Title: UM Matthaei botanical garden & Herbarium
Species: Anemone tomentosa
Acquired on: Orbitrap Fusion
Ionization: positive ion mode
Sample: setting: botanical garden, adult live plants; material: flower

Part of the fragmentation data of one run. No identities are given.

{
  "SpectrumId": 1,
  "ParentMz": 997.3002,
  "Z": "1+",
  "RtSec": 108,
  "mzs": [82.8854,82.9285,104.9262,237.2023,335.0041,335.0421,355.8835,569.1379,746.3418,821.9391,997.2990],
  "intensities": [4.9,6.8,5.5,5.7,12.5,20.3,7.5,13.1,11.2,8.2,100.0]
}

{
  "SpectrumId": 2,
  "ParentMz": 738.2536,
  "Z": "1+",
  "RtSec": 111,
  "mzs": [134.0326,250.0798,511.1638],
  "intensities": [10.5,30.1,100.0]
}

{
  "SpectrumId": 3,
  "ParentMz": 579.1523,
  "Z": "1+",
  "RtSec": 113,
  "mzs": [82.9337,229.0494,283.0599,301.0693,334.9984,335.0404,373.0909,391.1024,399.0880,416.1003,417.0988,489.1197,561.1395,579.1519],
  "intensities": [4.2,7.8,6.2,9.1,4.6,8.4,21.2,19.2,12.9,3.8,44.4,5.5,12.9,100.0]
}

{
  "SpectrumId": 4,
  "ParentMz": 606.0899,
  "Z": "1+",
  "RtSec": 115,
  "mzs": [168.9582,215.9718,216.9798,234.9895,251.9715,275.9916,281.9822,290.0076,299.9927,318.0030,330.0026,331.0116,348.0137,378.0244],
  "intensities": [4.7,3.7,3.8,4.8,8.3,11.3,10.4,4.6,100.0,9.9,10.3,3.4,12.1,62.1]
}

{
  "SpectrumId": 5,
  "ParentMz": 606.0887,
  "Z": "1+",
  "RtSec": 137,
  "mzs": [155.9505,197.9612,216.9794,234.9899,251.9715,275.9930,281.9818,290.0085,299.9929,318.0027,330.0018,348.0147,360.0120,378.0245],
  "intensities": [2.8,3.2,5.1,2.7,5.8,8.2,11.3,4.0,100.0,8.4,9.6,9.9,3.1,55.6]
}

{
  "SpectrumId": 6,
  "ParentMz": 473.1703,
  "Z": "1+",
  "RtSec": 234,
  "mzs": [59.9007,82.8775,91.0256,95.0499,99.0812,249.0798,267.0905,307.1219,325.1328,334.9248,393.7954,423.2571,427.1638,473.1717],
  "intensities": [3.0,3.4,3.3,6.3,3.7,100.0,21.8,59.9,7.5,19.0,4.8,3.9,69.9,27.8]
}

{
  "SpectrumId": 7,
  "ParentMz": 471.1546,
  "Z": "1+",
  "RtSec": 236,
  "mzs": [158.9969,177.0072,219.0179,263.0946,281.1067,305.1057,323.1166,341.1281,365.1271,425.1484,443.1592,471.1506],
  "intensities": [9.1,7.0,4.6,7.5,3.1,28.2,79.3,16.4,39.8,100.0,17.8,12.8]
}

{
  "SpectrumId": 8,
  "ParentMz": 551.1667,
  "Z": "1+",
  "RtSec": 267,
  "mzs": [72.0813,98.1240,163.0391,273.0398,301.0350,346.3634,463.0649,534.1363,551.1689],
  "intensities": [3.5,3.1,100.0,19.8,28.3,4.1,7.8,4.5,13.1]
}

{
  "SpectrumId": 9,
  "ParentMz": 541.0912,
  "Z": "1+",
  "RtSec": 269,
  "mzs": [147.0443,334.9147,357.0060,369.0058,387.0164,399.0161,405.0271,410.0338,411.0179,428.0430,429.0271,441.0280,459.0370,477.0474],
  "intensities": [2.6,7.2,5.4,15.7,81.1,17.0,56.4,8.9,3.6,3.5,100.0,4.1,22.1,6.1]
}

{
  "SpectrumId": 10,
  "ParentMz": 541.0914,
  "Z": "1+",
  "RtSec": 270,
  "mzs": [147.0440,357.0055,369.0052,387.0164,399.0164,405.0271,410.0316,411.0172,428.0424,429.0271,441.0280,447.0358,459.0375,477.0504],
  "intensities": [3.8,3.8,16.6,76.8,15.1,55.9,11.7,4.1,3.3,100.0,4.8,3.0,20.2,7.2]
}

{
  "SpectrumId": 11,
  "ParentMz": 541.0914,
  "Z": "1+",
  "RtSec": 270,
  "mzs": [147.0443,357.0041,369.0061,387.0164,399.0172,405.0272,410.0322,411.0169,428.0424,429.0272,441.0274,459.0373,477.0479,495.0550],
  "intensities": [2.7,6.5,15.1,78.5,17.4,56.4,9.1,3.6,3.4,100.0,4.3,19.7,7.4,2.8]
}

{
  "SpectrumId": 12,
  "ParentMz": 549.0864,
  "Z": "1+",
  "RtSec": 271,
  "mzs": [151.0394,313.0713,334.9049,377.0170,395.0090,407.0109,413.0206,418.0247,419.0133,436.0368,437.0215,467.0325,485.0394,521.0612],
  "intensities": [15.0,25.6,9.0,34.9,22.4,17.7,13.7,15.8,12.9,8.7,100.0,18.6,16.0,10.9]
}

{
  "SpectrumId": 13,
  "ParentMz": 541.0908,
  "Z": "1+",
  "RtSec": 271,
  "mzs": [147.0442,357.0063,369.0053,387.0162,399.0159,405.0270,410.0314,411.0195,428.0476,429.0271,441.0269,459.0370,477.0486,495.0579],
  "intensities": [3.9,3.3,14.6,69.8,16.0,53.5,8.4,2.6,2.7,100.0,4.4,19.2,5.9,3.3]
}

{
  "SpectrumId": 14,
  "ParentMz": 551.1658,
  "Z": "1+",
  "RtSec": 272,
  "mzs": [163.0390,201.0544,235.1432,241.9317,251.1389,273.0406,301.0354,384.1572,439.0165,472.1621,551.1670],
  "intensities": [100.0,5.6,3.9,3.8,4.7,8.1,7.3,4.5,17.9,4.8,11.3]
}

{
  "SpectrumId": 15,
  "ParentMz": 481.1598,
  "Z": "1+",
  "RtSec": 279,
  "mzs": [219.0174,303.1115,321.1222,435.1541,453.1628,481.1586],
  "intensities": [2.0,11.6,37.3,100.0,3.1,2.8]
}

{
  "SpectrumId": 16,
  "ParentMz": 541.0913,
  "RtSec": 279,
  "mzs": [151.0755,152.0789,189.0911,190.0945,287.1278,288.1312,313.1436,314.1469,331.1540,332.1575,344.1582,399.0161,482.0541,500.0641],
  "intensities": [14.1,7.0,4.1,3.6,12.5,20.5,9.6,24.5,36.8,100.0,3.7,5.6,3.5,21.3]
}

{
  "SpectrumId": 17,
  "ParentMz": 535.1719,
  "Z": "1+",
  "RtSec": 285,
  "mzs": [115.0864,163.0390,251.1390,257.0438,285.0392,286.0472,287.0577,447.0704,518.1447,535.1689],
  "intensities": [2.1,100.0,4.2,22.4,24.5,5.3,2.0,9.4,4.7,14.7]
}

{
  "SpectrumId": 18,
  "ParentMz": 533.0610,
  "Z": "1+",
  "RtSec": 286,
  "mzs": [325.0037,334.9332,343.0121,361.0232,371.1463,379.0346,385.0232,403.0305,427.0364,429.0500,469.0453,487.0548,505.0634,528.0850],
  "intensities": [7.3,7.9,16.9,100.0,3.9,19.5,5.6,6.4,5.7,13.3,8.9,84.3,19.1,4.4]
}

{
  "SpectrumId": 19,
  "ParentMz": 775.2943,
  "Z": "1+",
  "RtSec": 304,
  "mzs": [128.1562,128.8627,163.8960,175.0370,203.2054,204.0600,208.0122,334.8851,334.9254,337.7456,441.1233,532.5540,551.8891,775.2949],
  "intensities": [6.5,6.0,6.0,11.5,6.2,6.8,5.7,13.1,16.6,5.8,5.9,6.1,7.1,100.0]
}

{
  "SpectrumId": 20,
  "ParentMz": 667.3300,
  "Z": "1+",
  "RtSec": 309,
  "mzs": [50.0765,59.9428,331.1004,359.0250,359.2190,385.7224,440.1865,667.3284],
  "intensities": [5.4,6.0,40.3,9.2,33.1,8.2,8.7,100.0]
}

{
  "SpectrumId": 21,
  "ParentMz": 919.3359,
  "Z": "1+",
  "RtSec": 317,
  "mzs": [97.9387,186.2269,334.6981,334.9116,334.9451,492.7228,515.3652,522.5452,559.1792,574.0234,670.4592,715.4075,781.0275,919.3341],
  "intensities": [6.0,6.1,7.1,8.9,13.2,7.3,6.9,7.2,12.6,6.9,9.8,6.8,7.0,100.0]
}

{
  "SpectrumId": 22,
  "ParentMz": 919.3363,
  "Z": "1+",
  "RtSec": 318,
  "mzs": [69.1033,90.0355,102.0406,165.9139,233.7909,251.1013,314.9755,559.1754,919.3381],
  "intensities": [5.1,6.1,5.7,6.5,6.1,6.0,7.1,12.3,100.0]
}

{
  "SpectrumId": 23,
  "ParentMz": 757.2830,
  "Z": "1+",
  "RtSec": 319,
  "mzs": [93.8935,147.0442,245.1412,294.0872,309.7450,317.0945,323.0836,325.1046,382.1395,455.1678,694.9854,757.2830],
  "intensities": [3.1,18.5,3.4,6.1,3.9,3.8,4.0,100.0,6.0,47.0,3.7,32.9]
}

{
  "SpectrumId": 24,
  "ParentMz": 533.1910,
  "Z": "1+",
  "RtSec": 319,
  "mzs": [170.9975,231.0179,234.7727,249.0283,267.0397,277.0209,291.0387,317.9366,333.9910,334.9365,334.9694,337.0456,367.1440,487.1851],
  "intensities": [3.6,20.2,3.0,51.1,5.0,3.0,74.3,2.8,2.7,5.5,3.8,3.7,32.6,100.0]
}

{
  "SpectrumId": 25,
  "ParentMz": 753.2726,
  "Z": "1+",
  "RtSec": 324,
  "mzs": [334.9410,334.9778,356.7469,367.0225,559.1810,559.9100,753.2730],
  "intensities": [12.6,10.8,6.1,5.0,13.1,5.7,100.0]
}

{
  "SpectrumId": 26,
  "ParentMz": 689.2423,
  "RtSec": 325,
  "mzs": [103.0387,129.0544,149.0445,305.0534,334.9379,334.9725,335.0067,439.7312,461.1392,511.3118,512.3160,527.1862,549.7587,689.2375],
  "intensities": [2.6,6.0,2.7,2.6,3.2,3.4,2.7,2.7,5.2,3.2,3.6,10.0,2.7,100.0]
}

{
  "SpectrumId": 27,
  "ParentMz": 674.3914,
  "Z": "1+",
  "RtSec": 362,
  "mzs": [70.0658,127.0390,138.0555,154.0860,163.0392,181.0496,389.2708,407.2791,425.2884,458.3267,476.3369,494.3478,512.3578,674.3895],
  "intensities": [80.8,4.0,3.8,4.8,13.9,5.3,8.2,11.9,14.1,9.7,21.1,100.0,19.3,44.2]
}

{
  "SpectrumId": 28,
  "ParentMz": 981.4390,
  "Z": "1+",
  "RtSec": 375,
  "mzs": [228.0235,314.1100,597.3122,657.3300,675.3423,745.2537,747.5267,785.3683,917.4163,935.4338,953.4380,958.0000,981.4360],
  "intensities": [5.8,5.9,9.2,24.5,36.6,7.3,17.5,14.3,10.1,100.0,11.3,6.5,18.5]
}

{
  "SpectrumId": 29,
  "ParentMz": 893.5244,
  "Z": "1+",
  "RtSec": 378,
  "mzs": [84.9747,142.1554,174.1351,183.1623,235.0464,335.0696,335.1038,391.0470,746.2365,893.5217],
  "intensities": [5.1,5.0,6.2,5.9,6.2,13.2,11.3,6.1,8.3,100.0]
}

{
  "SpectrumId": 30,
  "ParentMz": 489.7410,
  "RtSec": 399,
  "mzs": [201.1639,205.1590,223.1689,247.1698,335.0970,403.2072,407.3303,435.3249,443.3522,453.3377,469.2269,469.7293,478.2330,489.7405],
  "intensities": [4.9,8.0,5.0,7.2,4.7,9.0,5.2,5.3,80.5,4.4,100.0,35.3,12.5,12.4]
}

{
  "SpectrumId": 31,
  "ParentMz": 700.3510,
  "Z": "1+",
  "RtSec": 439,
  "mzs": [451.2301,479.2613,497.2727,509.2723,527.2824,545.2914,569.2950,587.3033,599.3052,601.3189,611.3007,615.2994,641.3141,659.3236],
  "intensities": [6.9,8.2,12.5,25.1,34.0,12.1,16.3,100.0,55.5,48.8,7.8,7.9,20.8,59.0]
}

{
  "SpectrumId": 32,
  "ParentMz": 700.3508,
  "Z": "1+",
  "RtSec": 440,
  "mzs": [451.2281,479.2607,497.2702,509.2682,527.2831,545.2927,569.2942,587.3029,599.3041,601.3187,615.3008,629.3124,641.3160,659.3253],
  "intensities": [8.6,10.4,11.2,30.1,39.6,17.0,15.4,100.0,42.8,54.5,9.6,11.2,16.7,91.1]
}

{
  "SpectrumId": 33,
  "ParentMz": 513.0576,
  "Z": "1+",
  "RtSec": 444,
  "mzs": [73.0292,135.0804,177.0546,194.9401,195.9408,212.9513,217.9573,218.9578,235.9660,335.0559,335.0892,335.1244,436.0193,513.0571],
  "intensities": [3.2,2.0,3.0,4.4,2.3,4.2,11.0,6.9,2.2,2.9,2.8,2.3,10.8,100.0]
}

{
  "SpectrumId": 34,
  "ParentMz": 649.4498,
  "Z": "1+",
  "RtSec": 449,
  "mzs": [59.0500,131.1068,177.0884,193.1197,207.0990,223.1302,251.1246,253.1407,269.1717,283.1516,299.1830,369.2247],
  "intensities": [3.8,4.9,89.9,36.1,52.0,100.0,2.5,64.0,9.1,4.3,8.8,4.6]
}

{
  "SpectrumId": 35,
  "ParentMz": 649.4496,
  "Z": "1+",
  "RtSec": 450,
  "mzs": [59.0499,131.1068,177.0884,193.1198,207.0990,223.1302,251.1254,253.1407,269.1723,283.1517,297.1669,299.1827,369.2245],
  "intensities": [3.3,5.1,93.5,37.1,52.7,100.0,2.6,65.2,9.3,4.8,2.3,8.3,4.7]
}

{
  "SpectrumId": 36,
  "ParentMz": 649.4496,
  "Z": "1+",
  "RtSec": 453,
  "mzs": [59.0500,131.1068,177.0884,193.1198,207.0990,223.1303,251.1252,253.1408,269.1723,283.1514,299.1826,339.2132,369.2250],
  "intensities": [3.5,4.6,96.2,35.5,53.7,100.0,2.8,61.8,8.3,4.3,8.6,2.7,5.9]
}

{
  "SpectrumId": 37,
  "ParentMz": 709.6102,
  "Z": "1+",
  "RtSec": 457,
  "mzs": [69.0455,155.0193,171.0140,173.0097,379.3138,407.3011,457.3279,691.5983,709.6093],
  "intensities": [100.0,2.1,16.1,5.5,13.5,8.0,7.8,17.6,70.4]
}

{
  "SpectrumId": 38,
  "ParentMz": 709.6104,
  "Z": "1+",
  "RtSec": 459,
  "mzs": [69.0455,153.0036,155.0190,171.0141,173.0097,379.3141,407.3005,457.3278,691.5992,709.6097],
  "intensities": [100.0,2.9,2.0,18.8,4.9,15.2,6.7,9.3,20.0,68.5]
}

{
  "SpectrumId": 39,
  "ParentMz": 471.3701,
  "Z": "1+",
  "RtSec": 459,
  "mzs": [57.0707,69.0706,83.0861,97.1017,153.0035,155.0192,171.0141,194.0302,221.1025,239.1131,262.1290,405.2867,453.3611,471.3693],
  "intensities": [2.6,3.1,5.2,4.8,13.4,9.3,100.0,5.0,9.7,63.7,3.7,3.8,3.7,36.4]
}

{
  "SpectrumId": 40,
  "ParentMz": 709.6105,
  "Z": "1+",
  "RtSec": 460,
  "mzs": [69.0455,153.0033,155.0190,171.0140,173.0096,379.3145,407.3013,457.3280,691.5992,709.6094],
  "intensities": [100.0,2.2,2.5,16.0,5.3,12.9,6.5,7.8,18.6,66.0]
}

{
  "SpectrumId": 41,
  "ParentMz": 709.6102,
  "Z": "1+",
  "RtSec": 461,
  "mzs": [69.0455,153.0037,171.0140,173.0098,379.3140,407.3004,457.3279,691.5991,709.6099],
  "intensities": [100.0,2.7,15.4,4.5,13.4,7.0,9.7,16.9,66.4]
}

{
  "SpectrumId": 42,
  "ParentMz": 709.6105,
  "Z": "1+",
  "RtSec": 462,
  "mzs": [69.0455,155.0192,171.0141,173.0096,379.3143,407.3012,457.3273,691.5994,709.6099],
  "intensities": [100.0,2.6,15.0,5.6,13.0,6.9,9.7,16.2,67.4]
}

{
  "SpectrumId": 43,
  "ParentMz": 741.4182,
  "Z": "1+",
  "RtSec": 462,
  "mzs": [69.0455,73.0292,135.0802,184.0733,335.1401,465.2082,502.5334,517.2786,555.5119,566.9518,617.9254,670.4167,680.3726,741.4157],
  "intensities": [14.4,2.5,2.1,4.7,3.5,10.3,2.4,21.5,2.3,2.0,2.1,2.4,2.4,100.0]
}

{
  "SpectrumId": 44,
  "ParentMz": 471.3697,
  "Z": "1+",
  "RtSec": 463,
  "mzs": [57.0708,69.0707,83.0862,97.1017,153.0035,155.0192,171.0141,194.0302,221.1024,239.1130,262.1287,405.2858,453.3584,471.3692],
  "intensities": [2.9,4.1,5.7,4.9,13.8,8.1,100.0,4.9,9.1,66.6,3.9,3.8,3.6,36.3]
}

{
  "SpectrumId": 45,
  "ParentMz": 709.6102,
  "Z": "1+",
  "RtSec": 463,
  "mzs": [69.0455,153.0036,155.0193,171.0141,173.0097,379.3142,407.3011,457.3280,691.5995,709.6097],
  "intensities": [100.0,2.5,2.0,16.5,5.5,14.9,8.0,9.5,19.5,67.8]
}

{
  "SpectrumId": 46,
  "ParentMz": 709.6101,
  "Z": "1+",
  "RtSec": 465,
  "mzs": [69.0455,153.0032,155.0191,171.0141,173.0098,379.3139,407.3011,457.3280,691.5991,709.6095],
  "intensities": [100.0,2.2,2.0,17.3,5.1,14.5,7.9,9.3,18.7,71.8]
}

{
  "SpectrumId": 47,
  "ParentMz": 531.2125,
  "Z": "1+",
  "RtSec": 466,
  "mzs": [105.0008,134.9821,177.0882,191.0445,223.1301,363.1562,381.1669,443.1230,457.1398,475.1497,499.3387,531.2118],
  "intensities": [0.6,2.1,0.8,13.9,0.6,1.4,0.9,1.3,0.8,6.2,0.7,100.0]
}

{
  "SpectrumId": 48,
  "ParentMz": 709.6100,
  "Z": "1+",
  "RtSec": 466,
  "mzs": [69.0455,155.0188,171.0141,173.0099,379.3140,407.3008,457.3279,691.5985,709.6094],
  "intensities": [100.0,2.7,15.6,5.1,12.8,7.1,8.1,17.4,64.8]
}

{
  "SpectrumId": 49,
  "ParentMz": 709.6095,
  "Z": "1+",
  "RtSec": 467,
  "mzs": [69.0455,153.0037,155.0188,171.0140,173.0097,379.3139,407.3002,457.3282,691.5989,709.6097],
  "intensities": [100.0,2.2,2.5,15.8,5.8,14.1,7.5,8.3,18.4,65.4]
}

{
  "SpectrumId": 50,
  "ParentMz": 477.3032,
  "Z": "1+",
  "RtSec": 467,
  "mzs": [177.0885,207.0990,223.1301,253.1408,283.1514,301.1624,329.1933],
  "intensities": [60.7,100.0,4.1,28.6,39.0,3.0,23.0]
}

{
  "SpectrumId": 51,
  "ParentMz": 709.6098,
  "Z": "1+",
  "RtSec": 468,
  "mzs": [69.0455,153.0036,155.0189,171.0140,173.0097,379.3140,407.3008,457.3274,691.5986,709.6092],
  "intensities": [100.0,2.4,2.2,15.9,4.7,13.1,7.7,8.2,17.1,65.6]
}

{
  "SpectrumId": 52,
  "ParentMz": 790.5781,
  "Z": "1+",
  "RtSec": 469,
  "mzs": [81.0705,95.0859,337.2736,411.2691,449.2849,467.2954,485.3059,729.5239],
  "intensities": [3.2,2.9,100.0,14.2,14.7,42.4,8.4,2.5]
}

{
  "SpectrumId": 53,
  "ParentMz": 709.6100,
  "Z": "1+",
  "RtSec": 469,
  "mzs": [69.0455,153.0037,155.0190,171.0140,173.0096,379.3140,407.3006,457.3276,691.5984,709.6092],
  "intensities": [100.0,2.3,2.7,16.4,5.8,14.2,7.0,9.2,17.2,71.9]
}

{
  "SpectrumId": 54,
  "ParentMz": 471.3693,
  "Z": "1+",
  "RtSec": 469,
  "mzs": [57.0707,69.0706,83.0862,97.1016,153.0035,155.0191,171.0140,194.0301,221.1023,239.1130,262.1290,405.2850,453.3580,471.3692],
  "intensities": [2.7,3.9,5.9,4.8,13.8,8.8,100.0,5.2,9.3,67.1,4.4,4.2,4.5,38.3]
}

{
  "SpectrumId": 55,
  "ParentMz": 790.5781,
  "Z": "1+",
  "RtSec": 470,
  "mzs": [81.0705,95.0861,109.1018,337.2737,411.2690,449.2850,467.2954,485.3058,729.5258],
  "intensities": [3.0,2.6,2.1,100.0,13.5,12.0,38.2,8.6,2.5]
}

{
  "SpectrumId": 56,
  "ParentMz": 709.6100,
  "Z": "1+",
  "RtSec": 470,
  "mzs": [69.0455,171.0141,173.0097,379.3138,407.3012,457.3280,691.5988,709.6095],
  "intensities": [100.0,15.9,5.1,12.7,7.0,8.7,17.2,66.3]
}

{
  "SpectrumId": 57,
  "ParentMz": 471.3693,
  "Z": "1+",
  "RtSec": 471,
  "mzs": [57.0707,69.0706,83.0861,97.1017,153.0034,155.0191,171.0140,194.0301,221.1023,239.1129,262.1292,405.2853,453.3579,471.3692],
  "intensities": [2.8,4.2,5.6,4.9,14.3,9.0,100.0,5.0,10.2,68.9,4.6,4.5,4.8,36.5]
}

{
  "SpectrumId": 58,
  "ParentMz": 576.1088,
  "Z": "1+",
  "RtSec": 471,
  "mzs": [104.1072,346.9749,364.9841,424.9514,438.9665,442.9623,452.9816,456.9784,470.9937,485.0087,499.0241,503.0176,513.0378,517.0353],
  "intensities": [12.0,13.4,9.6,100.0,34.8,22.5,23.9,26.4,43.7,46.7,33.5,9.0,8.8,11.5]
}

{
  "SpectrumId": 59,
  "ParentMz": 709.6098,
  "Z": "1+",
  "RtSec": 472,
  "mzs": [69.0455,153.0034,155.0189,171.0141,173.0094,379.3141,407.3008,457.3278,691.5988,709.6095],
  "intensities": [100.0,2.6,2.6,15.5,5.1,13.7,7.0,8.7,16.5,68.3]
}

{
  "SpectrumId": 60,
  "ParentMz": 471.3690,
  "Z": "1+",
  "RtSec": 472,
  "mzs": [57.0707,69.0706,83.0861,97.1016,153.0034,155.0190,171.0140,194.0300,221.1024,239.1129,262.1290,405.2854,453.3578,471.3692],
  "intensities": [3.3,4.2,5.6,4.8,14.9,8.5,100.0,5.6,11.1,67.5,4.9,4.2,4.5,38.3]
}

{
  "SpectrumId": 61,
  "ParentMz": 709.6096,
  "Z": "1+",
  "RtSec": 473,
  "mzs": [69.0455,153.0031,155.0193,171.0140,173.0097,379.3141,407.3008,457.3280,691.5991,709.6093],
  "intensities": [100.0,2.6,2.1,15.6,6.3,13.3,7.0,8.9,18.3,69.6]
}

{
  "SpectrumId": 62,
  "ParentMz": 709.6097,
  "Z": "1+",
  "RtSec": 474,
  "mzs": [69.0455,153.0035,155.0191,171.0141,173.0097,379.3138,407.3008,457.3276,691.5989,709.6097],
  "intensities": [100.0,2.7,2.4,14.7,5.6,14.1,6.6,8.6,15.5,68.7]
}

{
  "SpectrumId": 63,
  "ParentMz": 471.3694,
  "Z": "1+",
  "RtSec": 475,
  "mzs": [57.0707,69.0706,83.0862,97.1017,153.0035,155.0191,171.0140,194.0301,221.1025,239.1130,262.1292,405.2848,453.3587,471.3693],
  "intensities": [3.3,4.6,5.6,4.8,16.7,8.9,100.0,5.1,10.4,69.9,4.1,4.3,4.1,36.2]
}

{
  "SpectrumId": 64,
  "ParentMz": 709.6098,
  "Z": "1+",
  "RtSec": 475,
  "mzs": [69.0455,153.0031,155.0194,171.0140,173.0096,379.3138,407.3011,457.3276,691.5985,709.6091],
  "intensities": [100.0,2.3,2.6,15.7,5.1,12.5,7.6,9.4,17.5,69.7]
}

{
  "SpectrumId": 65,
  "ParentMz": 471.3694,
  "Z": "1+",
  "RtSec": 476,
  "mzs": [57.0707,69.0707,83.0861,97.1017,153.0035,155.0191,171.0141,194.0302,221.1024,239.1130,262.1292,405.2852,453.3569,471.3692],
  "intensities": [3.1,4.2,5.3,4.7,15.9,9.0,100.0,4.8,9.6,69.4,4.1,4.3,4.6,35.4]
}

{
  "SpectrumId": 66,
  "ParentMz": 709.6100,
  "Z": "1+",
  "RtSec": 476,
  "mzs": [69.0455,153.0037,155.0192,171.0141,173.0098,379.3143,407.3010,457.3281,691.5991,709.6095],
  "intensities": [100.0,2.6,2.9,14.8,5.6,12.6,7.8,9.3,15.9,71.6]
}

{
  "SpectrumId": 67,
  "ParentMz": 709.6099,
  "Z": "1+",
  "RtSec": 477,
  "mzs": [69.0455,153.0036,155.0195,171.0140,173.0095,379.3141,407.3014,457.3279,691.5989,709.6095],
  "intensities": [100.0,3.0,2.8,16.5,4.4,12.4,7.4,8.5,14.9,59.7]
}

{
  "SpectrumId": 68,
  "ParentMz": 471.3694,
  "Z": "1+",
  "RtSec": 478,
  "mzs": [57.0707,69.0706,83.0862,97.1017,153.0035,155.0192,171.0140,194.0302,221.1025,239.1130,262.1292,405.2848,453.3573,471.3691],
  "intensities": [3.0,4.7,5.5,4.7,15.6,9.8,100.0,5.1,10.6,69.7,3.7,4.7,4.4,38.3]
}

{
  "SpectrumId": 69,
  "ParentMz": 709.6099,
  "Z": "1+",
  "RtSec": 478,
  "mzs": [69.0455,153.0035,171.0140,173.0097,379.3140,407.3005,457.3284,691.5980,709.6091],
  "intensities": [100.0,2.6,15.8,5.5,11.4,7.1,8.0,15.6,61.7]
}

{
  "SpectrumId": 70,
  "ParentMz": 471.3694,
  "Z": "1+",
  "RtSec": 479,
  "mzs": [57.0707,69.0706,83.0861,97.1016,153.0035,155.0191,171.0141,194.0300,221.1025,239.1130,262.1291,405.2856,453.3580,471.3693],
  "intensities": [2.8,4.3,5.5,4.8,15.8,9.9,100.0,4.6,10.1,69.2,3.3,4.5,4.0,37.2]
}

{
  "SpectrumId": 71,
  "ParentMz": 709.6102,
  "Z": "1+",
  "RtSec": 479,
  "mzs": [69.0455,153.0032,155.0191,171.0141,173.0097,379.3138,407.3012,457.3279,691.5984,709.6095],
  "intensities": [100.0,2.5,2.4,15.3,5.9,12.6,7.9,8.4,15.6,65.8]
}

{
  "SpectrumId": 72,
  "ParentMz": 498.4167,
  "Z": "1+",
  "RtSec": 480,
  "mzs": [137.0084,153.0034,155.0191,171.0140,194.0302,221.1024,223.1181,239.1130,262.1290,391.3061,407.3013,457.3910,475.4000],
  "intensities": [2.7,16.5,19.4,100.0,5.2,6.4,14.6,36.0,2.2,20.0,2.7,2.4,30.9]
}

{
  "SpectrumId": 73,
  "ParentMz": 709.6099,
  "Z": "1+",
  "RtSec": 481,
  "mzs": [69.0455,153.0035,171.0141,173.0098,379.3140,407.3009,457.3277,691.5995,709.6092],
  "intensities": [100.0,2.3,14.9,6.0,10.6,7.1,9.7,12.6,64.7]
}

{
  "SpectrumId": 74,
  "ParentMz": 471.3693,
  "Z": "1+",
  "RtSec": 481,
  "mzs": [57.0708,69.0706,83.0861,97.1017,153.0035,155.0192,171.0141,194.0302,221.1026,239.1131,262.1291,405.2855,453.3588,471.3693],
  "intensities": [2.9,4.2,5.5,4.5,16.4,8.9,100.0,4.6,9.6,65.4,3.9,3.9,4.2,34.7]
}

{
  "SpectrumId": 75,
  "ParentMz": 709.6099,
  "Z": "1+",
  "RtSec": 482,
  "mzs": [69.0455,153.0032,155.0191,171.0141,173.0097,379.3140,407.3012,457.3283,691.5987,709.6098],
  "intensities": [100.0,2.5,2.6,15.6,6.4,11.7,8.5,10.5,14.7,67.8]
}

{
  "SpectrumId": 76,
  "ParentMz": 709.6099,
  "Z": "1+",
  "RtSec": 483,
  "mzs": [69.0455,153.0037,171.0141,173.0097,379.3141,407.3008,457.3281,691.5987,709.6096],
  "intensities": [100.0,2.6,15.2,6.2,10.8,7.2,9.5,15.3,63.6]
}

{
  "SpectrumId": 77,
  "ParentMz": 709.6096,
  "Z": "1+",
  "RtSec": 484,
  "mzs": [69.0455,153.0033,155.0192,171.0140,173.0096,379.3139,407.3008,457.3275,691.5989,709.6092],
  "intensities": [100.0,2.2,2.3,14.6,6.1,12.0,7.4,9.0,13.2,66.3]
}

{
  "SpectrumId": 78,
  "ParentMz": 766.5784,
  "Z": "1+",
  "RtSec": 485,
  "mzs": [313.2736,411.2690,449.2848,467.2953,485.3059,705.5245],
  "intensities": [100.0,10.7,10.9,33.9,6.3,2.9]
}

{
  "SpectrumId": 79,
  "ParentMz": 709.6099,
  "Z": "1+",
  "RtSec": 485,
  "mzs": [69.0455,153.0035,155.0189,171.0140,173.0097,379.3138,407.3010,457.3278,691.5986,709.6093],
  "intensities": [100.0,2.5,2.6,15.1,5.7,11.7,7.2,8.7,14.2,62.9]
}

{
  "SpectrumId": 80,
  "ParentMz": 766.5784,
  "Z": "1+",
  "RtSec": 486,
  "mzs": [313.2737,411.2690,449.2848,467.2956,485.3061,705.5247],
  "intensities": [100.0,10.6,11.2,33.6,6.5,3.3]
}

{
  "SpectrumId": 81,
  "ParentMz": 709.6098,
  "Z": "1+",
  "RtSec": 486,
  "mzs": [69.0455,153.0034,171.0141,173.0098,173.0964,191.1068,193.0682,233.0995,379.3139,407.3010,457.3279,485.3821,691.5989,709.6095],
  "intensities": [100.0,2.8,15.7,6.7,5.5,8.2,3.3,3.1,11.0,6.9,8.5,3.3,13.3,60.1]
}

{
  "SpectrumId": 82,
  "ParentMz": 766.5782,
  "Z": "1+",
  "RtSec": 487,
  "mzs": [313.2737,411.2693,449.2851,467.2956,485.3055,705.5242],
  "intensities": [100.0,9.4,10.3,32.5,6.6,3.3]
}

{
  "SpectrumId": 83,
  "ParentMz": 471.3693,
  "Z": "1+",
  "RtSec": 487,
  "mzs": [57.0707,69.0706,83.0861,97.1017,153.0034,155.0191,171.0140,194.0301,221.1023,239.1129,262.1287,405.2852,453.3587,471.3690],
  "intensities": [3.2,4.6,5.2,4.9,14.9,8.8,100.0,4.9,10.0,69.0,3.4,4.3,4.3,38.2]
}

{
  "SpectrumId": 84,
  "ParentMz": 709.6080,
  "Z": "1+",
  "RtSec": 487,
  "mzs": [69.0455,153.0033,155.0191,171.0140,173.0098,173.0962,191.1070,379.3142,407.3007,457.3279,485.3835,691.5991,709.6096],
  "intensities": [100.0,3.4,2.3,15.4,6.2,2.6,3.9,10.9,7.4,9.2,2.1,13.8,65.3]
}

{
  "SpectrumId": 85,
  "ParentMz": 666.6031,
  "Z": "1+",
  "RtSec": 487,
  "mzs": [73.0655,137.0085,153.0035,155.0191,171.0140,194.0302,311.2941,389.2896,391.3059,407.3010,414.3222,643.5876],
  "intensities": [5.1,2.2,16.8,19.9,100.0,4.8,2.2,2.9,39.0,5.6,2.1,19.1]
}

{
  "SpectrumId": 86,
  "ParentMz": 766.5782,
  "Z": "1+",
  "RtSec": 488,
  "mzs": [313.2737,411.2692,449.2852,467.2956,485.3057,705.5243],
  "intensities": [100.0,9.8,10.7,32.6,5.8,3.2]
}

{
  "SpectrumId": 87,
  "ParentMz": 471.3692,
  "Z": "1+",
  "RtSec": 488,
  "mzs": [57.0707,69.0706,83.0861,97.1016,153.0034,155.0190,171.0140,194.0299,221.1024,239.1129,262.1290,405.2856,453.3585,471.3694],
  "intensities": [3.0,3.7,5.6,4.7,15.8,9.1,100.0,4.8,11.0,71.6,3.9,4.5,5.4,39.1]
}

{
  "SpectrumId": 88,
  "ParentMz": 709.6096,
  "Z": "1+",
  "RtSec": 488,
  "mzs": [69.0455,153.0034,171.0141,173.0096,379.3145,407.3014,457.3279,691.5987,709.6093],
  "intensities": [100.0,2.6,14.7,5.4,9.9,7.1,9.3,12.7,59.0]
}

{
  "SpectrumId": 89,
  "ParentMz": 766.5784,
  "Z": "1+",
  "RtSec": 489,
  "mzs": [313.2737,411.2692,449.2849,467.2954,485.3061,705.5261],
  "intensities": [100.0,10.2,11.2,35.2,6.8,3.2]
}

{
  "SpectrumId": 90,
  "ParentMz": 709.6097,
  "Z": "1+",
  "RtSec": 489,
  "mzs": [69.0454,153.0034,155.0192,171.0140,173.0097,379.3141,407.3004,457.3276,691.5989,709.6096],
  "intensities": [100.0,2.4,2.1,15.2,6.6,10.4,7.5,9.3,12.5,60.5]
}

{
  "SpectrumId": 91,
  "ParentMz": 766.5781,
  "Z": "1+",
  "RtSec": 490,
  "mzs": [313.2737,411.2690,449.2847,467.2956,485.3063,705.5260],
  "intensities": [100.0,10.7,10.5,33.9,6.8,3.1]
}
